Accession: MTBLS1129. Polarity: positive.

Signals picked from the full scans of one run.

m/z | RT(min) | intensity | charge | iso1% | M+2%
504.750 | 3.77 | 6.3e3 | 2 | 67 | -
768.071 | 3.77 | 5.8e3 | 3 | 100 | -
647.075 | 3.77 | 5.5e3 | - | - | -
853.259 | 3.77 | 5.3e3 | - | - | -
893.250 | 3.77 | 4.3e3 | - | - | -
892.995 | 3.77 | 4.2e3 | 2 | 67 | -
921.880 | 3.77 | 4.2e3 | - | - | -
921.676 | 3.77 | 4.0e3 | - | - | -
772.913 | 3.77 | 4.0e3 | 2 | 130 | -
646.820 | 3.78 | 8.3e3 | 2 | 44 | -
913.697 | 3.78 | 7.2e3 | - | - | -
768.236 | 3.78 | 5.1e3 | 3 | 74 | -
656.309 | 3.78 | 4.5e3 | 2 | 48 | -
929.157 | 3.78 | 4.2e3 | 3 | 161 | -
385.146 | 3.79 | 2.7e4 | 1 | 16 | -
505.719 | 3.80 | 1.9e4 | 2 | 49 | -
818.726 | 3.80 | 7.5e3 | 3 | 149 | -
855.403 | 3.80 | 5.2e3 | - | - | -
790.994 | 3.81 | 4.7e3 | - | - | -
690.394 | 3.81 | 4.4e3 | - | - | -
791.126 | 3.82 | 5.4e3 | - | - | -
922.650 | 3.82 | 4.3e3 | - | - | -
790.984 | 3.82 | 6.4e3 | - | - | -
199.187 | 3.82 | 4.9e3 | - | - | -
790.849 | 3.82 | 4.7e3 | - | - | -
255.942 | 3.83 | 1.1e4 | - | - | -
272.936 | 3.83 | 7.7e3 | - | - | -
608.751 | 3.84 | 6.2e3 | 2 | 67 | -
807.436 | 3.84 | 4.4e3 | - | - | -
785.044 | 3.85 | 8.1e3 | 3 | 127 | -
272.933 | 3.85 | 7.6e3 | - | - | -
758.569 | 3.85 | 9.1e3 | - | - | -
361.200 | 3.85 | 8.5e3 | - | - | -
841.239 | 3.85 | 4.6e3 | - | - | -
393.222 | 3.86 | 7.2e3 | 1 | 27 | -
353.233 | 3.86 | 6.5e3 | - | - | -
218.151 | 3.86 | 4.6e3 | - | - | -
112.978 | 3.88 | 1.4e4 | - | - | -
715.386 | 3.88 | 4.5e3 | - | - | -
714.721 | 3.88 | 4.2e3 | 1 | 62 | -
